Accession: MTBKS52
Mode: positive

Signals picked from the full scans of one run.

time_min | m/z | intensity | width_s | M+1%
16.66 | 527.507 | 1.4e1 | 6 | -
16.67 | 129.989 | 3.4e1 | 24 | -
16.67 | 680.641 | 3.3e1 | 4 | -
16.67 | 601.501 | 2.8e1 | 4 | -
16.67 | 520.446 | 2.3e1 | 5 | -
16.67 | 703.649 | 1.4e1 | 3 | -
16.68 | 783.510 | 7.4e1 | 4 | -
16.68 | 662.599 | 4.9e1 | 5 | -
16.68 | 688.604 | 3.8e1 | 4 | -
16.68 | 549.466 | 3.1e1 | 5 | -
16.68 | 146.983 | 3.0e1 | 43 | -
16.68 | 547.462 | 2.3e1 | 2 | -
16.68 | 521.441 | 1.9e1 | 5 | -
16.68 | 697.580 | 1.7e1 | 3 | -
16.68 | 519.415 | 1.7e1 | 4 | -
16.68 | 371.290 | 5.5e1 | 4 | -
16.68 | 593.536 | 4.9e1 | 8 | -
16.68 | 581.528 | 4.2e1 | 6 | -
16.68 | 555.526 | 2.4e1 | 4 | -
16.68 | 707.641 | 1.8e1 | 6 | -
16.69 | 226.948 | 4.9e1 | 9 | -
16.69 | 674.594 | 4.2e1 | 9 | -
16.69 | 586.480 | 3.2e1 | 5 | -
16.69 | 621.393 | 2.1e1 | 4 | -
16.69 | 509.460 | 1.9e1 | 6 | -
16.70 | 672.580 | 3.7e1 | 9 | -
16.70 | 712.629 | 2.2e1 | 8 | -
16.70 | 708.580 | 2.2e1 | 6 | -
16.70 | 506.422 | 2.1e1 | 4 | -
16.71 | 565.503 | 4.0e1 | 5 | -
16.71 | 635.575 | 3.9e1 | 8 | -
16.71 | 512.488 | 2.6e1 | 4 | -
16.71 | 673.569 | 1.7e1 | 6 | -
16.72 | 590.514 | 6.0e1 | 3 | -
16.72 | 579.510 | 4.3e1 | 8 | -
16.72 | 633.556 | 4.2e1 | 13 | -
16.72 | 675.590 | 2.9e1 | 5 | -
16.72 | 734.681 | 2.5e1 | 3 | -
16.72 | 558.457 | 2.5e1 | 6 | -
16.72 | 186.144 | 2.3e1 | 5 | -
16.72 | 772.684 | 1.6e1 | 4 | -
16.72 | 170.091 | 1.3e1 | 3 | -
16.73 | 644.556 | 5.2e1 | 9 | -
16.73 | 603.513 | 3.5e1 | 18 | -
16.73 | 702.625 | 3.5e1 | 10 | -
16.73 | 534.452 | 3.4e1 | 4 | -
16.73 | 525.484 | 2.7e1 | 5 | -
16.73 | 671.554 | 2.0e1 | 3 | -
16.73 | 401.915 | 1.7e1 | 4 | -
16.73 | 638.611 | 3.9e1 | 8 | -
16.73 | 575.482 | 3.4e1 | 8 | -
16.73 | 659.562 | 3.1e1 | 4 | -
16.73 | 563.488 | 2.8e1 | 10 | -
16.73 | 626.492 | 2.6e1 | 5 | -
16.73 | 569.548 | 2.5e1 | 7 | -
16.73 | 733.707 | 1.7e1 | 4 | -
16.73 | 236.971 | 1.6e1 | 5 | -
16.74 | 608.566 | 7.8e1 | 16 | -
16.74 | 663.607 | 3.7e1 | 3 | -
16.74 | 668.568 | 3.5e1 | 4 | -
16.74 | 561.469 | 2.5e1 | 6 | -
16.74 | 338.322 | 2.1e1 | 5 | -
16.74 | 511.467 | 1.9e1 | 4 | -
16.74 | 710.587 | 1.8e1 | 6 | -
16.75 | 604.535 | 7.2e1 | 12 | -
16.75 | 590.523 | 6.8e1 | 4 | -
16.75 | 607.541 | 5.8e1 | 14 | -
16.75 | 588.498 | 4.5e1 | 11 | -
16.75 | 591.511 | 4.2e1 | 5 | -
16.75 | 587.476 | 3.9e1 | 5 | -
16.75 | 670.567 | 2.7e1 | 5 | -
16.75 | 217.099 | 2.4e1 | 4 | -
16.76 | 634.576 | 7.4e1 | 19 | -
16.76 | 582.552 | 7.2e1 | 13 | -
16.76 | 265.952 | 5.1e1 | 6 | -
16.76 | 656.556 | 4.0e1 | 5 | 63
16.76 | 548.488 | 3.6e1 | 4 | -
16.76 | 600.508 | 3.2e1 | 5 | -
16.76 | 549.484 | 3.0e1 | 3 | -
16.76 | 655.542 | 2.8e1 | 5 | -
16.76 | 326.866 | 1.9e1 | 4 | -
16.77 | 636.595 | 6.9e1 | 9 | -
16.77 | 568.539 | 5.9e1 | 6 | -
16.77 | 662.604 | 5.5e1 | 2 | -
16.77 | 676.613 | 5.0e1 | 6 | -
16.77 | 526.488 | 3.6e1 | 4 | -
16.77 | 534.464 | 3.3e1 | 3 | -
16.77 | 494.443 | 3.2e1 | 4 | -
16.77 | 641.526 | 2.6e1 | 9 | -
16.77 | 362.907 | 1.8e1 | 3 | -
16.77 | 365.864 | 1.5e1 | 3 | -
16.77 | 783.507 | 1.4e1 | 3 | -
16.78 | 614.504 | 3.7e1 | 7 | -
16.78 | 229.140 | 3.4e1 | 6 | -
16.78 | 621.384 | 2.2e1 | 3 | -
16.78 | 625.596 | 2.0e1 | 4 | -
16.79 | 557.056 | 6.3e1 | 6 | 44
16.79 | 538.481 | 5.6e1 | 4 | -
16.79 | 664.605 | 5.2e1 | 7 | -
16.79 | 273.158 | 4.3e1 | 13 | -
16.79 | 539.502 | 3.6e1 | 9 | -
16.79 | 510.472 | 3.5e1 | 9 | -
16.79 | 541.506 | 2.8e1 | 6 | -
16.79 | 503.078 | 2.3e1 | 4 | -
16.79 | 691.629 | 2.1e1 | 8 | -
16.79 | 259.154 | 1.5e1 | 6 | -
16.79 | 552.142 | 6.3e1 | 5 | -
16.79 | 564.160 | 5.4e1 | 8 | -
16.79 | 265.957 | 4.6e1 | 5 | -
16.79 | 521.100 | 4.3e1 | 5 | -
16.79 | 524.480 | 3.7e1 | 12 | -
16.79 | 569.537 | 3.4e1 | 6 | -
16.79 | 572.482 | 2.7e1 | 6 | -
16.79 | 136.025 | 1.6e1 | 10 | -
16.80 | 684.589 | 3.0e1 | 5 | -
16.80 | 215.117 | 2.7e1 | 7 | -
16.80 | 718.659 | 2.6e1 | 3 | -
16.80 | 584.571 | 2.2e1 | 5 | -
16.81 | 704.634 | 4.2e1 | 4 | -
16.81 | 651.594 | 3.9e1 | 4 | -
16.81 | 496.457 | 2.5e1 | 11 | -
16.81 | 669.561 | 2.0e1 | 5 | -
16.82 | 590.514 | 6.8e1 | 4 | -
16.82 | 596.558 | 6.7e1 | 6 | -
16.82 | 656.565 | 3.1e1 | 5 | -
16.82 | 629.517 | 2.9e1 | 5 | -
16.82 | 585.454 | 2.6e1 | 11 | -
16.83 | 538.494 | 6.5e1 | 6 | -
16.83 | 678.635 | 4.5e1 | 4 | -
16.83 | 182.187 | 3.3e1 | 14 | -
16.83 | 682.580 | 3.3e1 | 3 | -
16.83 | 575.362 | 1.5e1 | 3 | -
16.84 | 103.965 | 1.6e1 | 6 | -
16.84 | 430.890 | 1.4e1 | 4 | -
16.84 | 563.491 | 4.5e1 | 5 | -
16.84 | 579.519 | 4.2e1 | 6 | -
16.84 | 672.585 | 4.0e1 | 3 | -
16.84 | 560.477 | 3.6e1 | 5 | -
16.84 | 565.513 | 3.0e1 | 4 | -
16.84 | 506.431 | 2.5e1 | 4 | -
16.84 | 480.425 | 2.0e1 | 3 | -
16.84 | 217.101 | 1.9e1 | 6 | -
16.84 | 486.475 | 1.4e1 | 5 | -
16.85 | 630.540 | 5.6e1 | 15 | -
16.85 | 595.546 | 5.4e1 | 5 | -
16.85 | 686.606 | 4.7e1 | 6 | -
16.85 | 658.561 | 4.3e1 | 3 | -
16.85 | 589.503 | 3.7e1 | 7 | -
16.85 | 586.477 | 3.6e1 | 5 | -
16.85 | 215.120 | 2.8e1 | 5 | -
16.85 | 797.595 | 2.4e1 | 8 | -
16.85 | 528.504 | 1.9e1 | 3 | -
16.86 | 265.952 | 5.5e1 | 8 | -
16.86 | 678.623 | 5.4e1 | 11 | -
16.86 | 393.282 | 5.2e1 | 4 | -
16.86 | 647.573 | 3.8e1 | 8 | -
16.86 | 601.489 | 3.2e1 | 10 | -
16.86 | 471.301 | 2.0e1 | 6 | -
16.86 | 484.453 | 1.9e1 | 4 | -
16.86 | 701.534 | 1.7e1 | 4 | -
16.87 | 592.532 | 7.7e1 | 14 | -
16.87 | 552.508 | 6.9e1 | 13 | -
16.87 | 662.594 | 6.3e1 | 12 | -
16.87 | 619.540 | 6.1e1 | 6 | -
16.87 | 659.579 | 4.4e1 | 9 | -
16.87 | 702.635 | 3.9e1 | 4 | -
16.87 | 534.456 | 3.6e1 | 8 | -
16.87 | 526.507 | 3.5e1 | 8 | -
16.87 | 149.025 | 2.5e1 | 4 | -
16.87 | 730.651 | 2.5e1 | 5 | -
16.87 | 705.651 | 2.4e1 | 5 | -
16.88 | 616.525 | 5.3e1 | 14 | -
16.88 | 548.480 | 5.2e1 | 9 | -
16.88 | 512.480 | 3.2e1 | 6 | -
16.88 | 726.617 | 2.2e1 | 4 | -
16.89 | 554.521 | 5.7e1 | 11 | -
16.89 | 522.464 | 4.1e1 | 13 | -
16.89 | 645.559 | 3.5e1 | 7 | -
16.89 | 706.664 | 2.8e1 | 5 | -
16.89 | 487.331 | 2.2e1 | 5 | -
16.89 | 149.021 | 2.1e1 | 4 | -
16.89 | 504.413 | 1.4e1 | 4 | -
16.90 | 608.570 | 7.7e1 | 5 | -
16.90 | 427.265 | 3.9e1 | 6 | -
16.90 | 510.466 | 3.2e1 | 11 | -
16.90 | 646.571 | 7.1e1 | 21 | 53
16.90 | 568.524 | 6.1e1 | 7 | -
16.90 | 630.547 | 5.2e1 | 5 | -
16.90 | 562.489 | 5.0e1 | 18 | -
16.90 | 635.573 | 5.0e1 | 4 | -
16.90 | 158.966 | 4.2e1 | 18 | -
16.90 | 651.606 | 4.1e1 | 7 | -
16.90 | 600.509 | 3.9e1 | 3 | -
16.90 | 549.465 | 3.5e1 | 7 | -
16.90 | 643.533 | 3.1e1 | 12 | -
16.90 | 700.610 | 3.1e1 | 8 | -
16.90 | 615.522 | 2.9e1 | 4 | -
16.90 | 696.592 | 2.4e1 | 4 | -
16.91 | 610.572 | 5.7e1 | 10 | -
16.91 | 226.945 | 5.7e1 | 15 | -
16.91 | 605.525 | 5.3e1 | 8 | -
16.91 | 577.497 | 4.6e1 | 4 | -
16.91 | 588.497 | 4.6e1 | 2 | -
16.91 | 702.622 | 3.8e1 | 4 | -
16.91 | 722.613 | 2.8e1 | 5 | -
16.91 | 304.963 | 2.4e1 | 4 | -
16.91 | 745.675 | 1.9e1 | 6 | -
16.92 | 576.500 | 6.8e1 | 22 | -
16.92 | 226.948 | 6.2e1 | 4 | -
16.92 | 650.595 | 5.9e1 | 4 | -
16.92 | 562.496 | 4.7e1 | 6 | -
16.92 | 654.558 | 3.7e1 | 4 | -
16.92 | 587.487 | 2.7e1 | 4 | -
16.93 | 632.553 | 7.5e1 | 17 | -
16.93 | 624.579 | 6.2e1 | 7 | -
16.93 | 674.600 | 4.7e1 | 8 | -
16.93 | 617.526 | 4.1e1 | 7 | -
16.93 | 642.534 | 4.1e1 | 8 | -
16.93 | 561.474 | 3.8e1 | 5 | -
16.93 | 539.493 | 3.3e1 | 8 | -
16.93 | 583.561 | 3.2e1 | 3 | -
16.93 | 229.131 | 3.0e1 | 4 | -
16.93 | 597.576 | 2.9e1 | 3 | -
16.93 | 430.889 | 2.3e1 | 4 | -
16.93 | 611.477 | 2.0e1 | 4 | -
16.93 | 527.504 | 2.0e1 | 5 | -
16.94 | 642.543 | 4.9e1 | 5 | -
16.94 | 686.589 | 4.2e1 | 5 | -
16.94 | 670.568 | 3.6e1 | 8 | -
16.94 | 584.555 | 2.7e1 | 4 | -
16.95 | 602.513 | 5.5e1 | 5 | -
16.95 | 658.576 | 4.6e1 | 7 | -
16.95 | 615.508 | 3.8e1 | 3 | -
16.95 | 577.505 | 3.7e1 | 5 | -
16.95 | 672.585 | 3.5e1 | 6 | -
16.95 | 537.468 | 3.1e1 | 6 | -
16.95 | 746.671 | 1.5e1 | 4 | -
16.96 | 144.988 | 3.8e1 | 10 | -
16.97 | 952.514 | 6.2e1 | 4 | -
16.97 | 671.569 | 2.0e1 | 6 | -
16.97 | 681.673 | 1.8e1 | 4 | -
16.98 | 603.508 | 3.9e1 | 7 | -
16.98 | 248.154 | 2.8e1 | 4 | -
16.98 | 1067.487 | 2.4e1 | 4 | -
16.99 | 376.299 | 7.4e1 | 5 | -
16.99 | 254.240 | 5.7e1 | 4 | -
16.99 | 679.623 | 5.5e1 | 5 | -
16.99 | 226.212 | 3.9e1 | 3 | -
16.99 | 249.161 | 3.3e1 | 4 | -
16.99 | 963.097 | 2.8e1 | 6 | -
16.99 | 657.548 | 2.0e1 | 3 | -
17.00 | 1274.799 | 7.9e1 | 3 | 90
17.00 | 282.269 | 7.1e1 | 4 | -
17.00 | 268.254 | 6.3e1 | 3 | -
17.00 | 975.464 | 4.6e1 | 4 | -
17.00 | 212.196 | 4.3e1 | 3 | -
17.00 | 1127.391 | 3.3e1 | 3 | -
17.01 | 193.156 | 5.2e1 | 4 | -
17.01 | 342.161 | 4.0e1 | 3 | -
17.01 | 211.164 | 3.4e1 | 5 | -
17.01 | 221.172 | 2.4e1 | 3 | -
17.01 | 226.175 | 6.1e1 | 4 | -
17.01 | 240.227 | 4.8e1 | 4 | -
17.01 | 304.295 | 4.6e1 | 3 | -
17.01 | 175.149 | 4.1e1 | 3 | -
17.01 | 645.567 | 3.0e1 | 3 | -
17.02 | 572.487 | 2.0e1 | 5 | -
17.02 | 1163.401 | 1.3e1 | 3 | -
17.03 | 251.175 | 7.6e1 | 6 | -
17.03 | 650.612 | 7.0e1 | 4 | -
17.03 | 595.546 | 3.9e1 | 3 | -
17.03 | 523.456 | 2.7e1 | 3 | -
17.03 | 661.610 | 2.1e1 | 4 | -
17.03 | 1024.570 | 1.9e1 | 6 | -
17.04 | 603.518 | 4.5e1 | 4 | -
17.04 | 688.605 | 4.1e1 | 4 | -
17.04 | 560.475 | 3.2e1 | 5 | -
17.04 | 665.470 | 1.5e1 | 5 | -
17.04 | 950.434 | 1.4e1 | 6 | -
17.05 | 634.586 | 7.0e1 | 5 | -
17.05 | 593.357 | 4.8e1 | 3 | -
17.05 | 1067.473 | 3.1e1 | 4 | -
17.05 | 730.652 | 2.7e1 | 3 | -
17.05 | 546.466 | 2.5e1 | 6 | -
17.05 | 518.432 | 1.8e1 | 3 | -
17.05 | 492.422 | 1.4e1 | 3 | -
17.06 | 638.603 | 6.7e1 | 5 | -
17.06 | 664.617 | 6.2e1 | 7 | -
17.06 | 526.491 | 4.5e1 | 6 | -
17.06 | 702.618 | 4.4e1 | 5 | -
17.06 | 575.493 | 3.5e1 | 5 | -
17.06 | 569.547 | 3.2e1 | 4 | -
17.06 | 443.294 | 3.0e1 | 3 | -
17.06 | 927.410 | 2.4e1 | 4 | -
17.06 | 770.701 | 1.7e1 | 6 | -
17.06 | 149.024 | 1.3e1 | 10 | -
17.06 | 613.462 | 7.7e1 | 4 | -
17.06 | 660.586 | 6.4e1 | 6 | -
17.06 | 995.430 | 2.7e1 | 4 | -
17.06 | 414.244 | 2.0e1 | 5 | -
17.06 | 536.131 | 1.5e1 | 5 | -
17.07 | 602.514 | 6.2e1 | 5 | -
17.07 | 630.541 | 5.7e1 | 10 | -
17.07 | 588.507 | 5.5e1 | 6 | -
17.07 | 586.481 | 3.2e1 | 3 | -
17.07 | 498.455 | 2.3e1 | 4 | -
17.07 | 478.409 | 1.3e1 | 6 | -
17.08 | 564.510 | 7.7e1 | 6 | -
17.08 | 420.299 | 6.1e1 | 13 | -
17.08 | 649.595 | 5.1e1 | 5 | -
17.08 | 321.301 | 5.0e1 | 3 | -
17.08 | 536.470 | 4.8e1 | 4 | -
17.08 | 570.544 | 3.7e1 | 4 | -
17.08 | 928.474 | 3.7e1 | 5 | -
17.08 | 532.444 | 3.0e1 | 7 | -
17.08 | 215.117 | 3.0e1 | 3 | -
17.08 | 102.093 | 2.2e1 | 7 | -
17.08 | 484.450 | 2.0e1 | 4 | -
17.09 | 686.599 | 5.2e1 | 14 | -
17.09 | 368.373 | 5.2e1 | 2 | -
17.09 | 510.461 | 4.6e1 | 6 | -
17.09 | 895.408 | 3.5e1 | 4 | -
17.09 | 186.151 | 1.4e1 | 5 | -
17.10 | 607.537 | 6.1e1 | 3 | -
17.10 | 666.620 | 5.8e1 | 5 | -
17.10 | 675.604 | 5.0e1 | 7 | -
17.10 | 661.595 | 4.1e1 | 5 | -
17.10 | 129.993 | 3.5e1 | 4 | -
17.10 | 683.565 | 2.8e1 | 4 | -
17.11 | 591.521 | 5.3e1 | 6 | -
17.11 | 668.583 | 4.7e1 | 6 | -
17.11 | 599.480 | 2.9e1 | 4 | -
17.11 | 182.191 | 2.9e1 | 5 | -
17.11 | 701.620 | 2.8e1 | 6 | -
17.11 | 480.423 | 2.6e1 | 3 | -
17.11 | 527.497 | 2.1e1 | 4 | -
17.12 | 664.404 | 7.3e1 | 5 | -
17.12 | 687.403 | 6.9e1 | 5 | -
17.12 | 593.525 | 5.7e1 | 6 | -
17.12 | 670.573 | 4.6e1 | 6 | -
17.12 | 629.527 | 4.4e1 | 15 | -
17.12 | 587.484 | 4.2e1 | 6 | -
17.12 | 656.561 | 4.2e1 | 7 | -
17.12 | 496.451 | 3.2e1 | 9 | -
17.12 | 514.497 | 2.9e1 | 4 | -
17.12 | 867.341 | 1.9e1 | 3 | -
17.12 | 500.491 | 1.8e1 | 9 | -
17.12 | 478.409 | 1.3e1 | 6 | -
17.12 | 602.524 | 6.3e1 | 4 | -
17.12 | 554.530 | 6.2e1 | 8 | -
17.12 | 614.503 | 5.7e1 | 4 | -
17.12 | 603.508 | 5.3e1 | 5 | -
17.12 | 158.964 | 4.9e1 | 8 | -
17.12 | 671.563 | 3.3e1 | 3 | -
17.12 | 1104.670 | 2.2e1 | 4 | -
17.12 | 696.441 | 2.0e1 | 4 | -
17.13 | 893.421 | 7.5e1 | 5 | -
17.13 | 747.466 | 5.3e1 | 4 | -
17.13 | 894.406 | 5.1e1 | 4 | -
17.13 | 625.593 | 4.3e1 | 4 | -
17.13 | 716.642 | 4.1e1 | 5 | -
17.13 | 597.577 | 3.6e1 | 5 | -
17.13 | 653.610 | 3.5e1 | 4 | -
17.13 | 689.620 | 3.4e1 | 4 | -
17.13 | 520.450 | 3.3e1 | 7 | -
17.13 | 698.165 | 2.7e1 | 6 | -
17.13 | 929.456 | 2.2e1 | 6 | -
17.13 | 492.420 | 1.9e1 | 4 | -
17.13 | 776.711 | 1.6e1 | 7 | -
17.14 | 605.526 | 7.0e1 | 20 | -
17.14 | 644.560 | 6.9e1 | 4 | -
17.14 | 581.537 | 5.7e1 | 10 | -
17.14 | 536.481 | 5.2e1 | 4 | -
17.14 | 663.620 | 3.6e1 | 6 | -
17.14 | 754.648 | 3.2e1 | 6 | -
17.15 | 684.148 | 7.8e1 | 9 | 65
17.15 | 649.589 | 4.8e1 | 2 | -
17.15 | 534.460 | 4.5e1 | 5 | -
17.15 | 487.334 | 2.9e1 | 8 | -
17.15 | 558.466 | 2.9e1 | 3 | -
17.15 | 827.325 | 2.5e1 | 6 | -
17.15 | 478.401 | 2.4e1 | 9 | -
17.16 | 539.486 | 4.3e1 | 9 | -
17.16 | 510.466 | 4.2e1 | 3 | 54
17.16 | 518.437 | 2.6e1 | 4 | -
17.16 | 728.647 | 2.5e1 | 3 | -
17.16 | 916.386 | 1.7e1 | 5 | -
17.17 | 576.499 | 7.7e1 | 5 | -
17.17 | 609.558 | 7.3e1 | 13 | -
17.17 | 602.515 | 6.7e1 | 8 | -
17.17 | 688.617 | 6.6e1 | 8 | -
17.17 | 524.485 | 5.6e1 | 5 | -
17.17 | 685.146 | 5.1e1 | 6 | -
17.17 | 643.531 | 3.6e1 | 4 | -
17.17 | 182.185 | 3.0e1 | 4 | -
17.17 | 1028.463 | 1.7e1 | 6 | -
17.17 | 674.602 | 6.0e1 | 11 | -
17.17 | 574.490 | 5.4e1 | 6 | -
17.17 | 647.576 | 5.0e1 | 7 | -
17.17 | 512.485 | 4.8e1 | 21 | 38
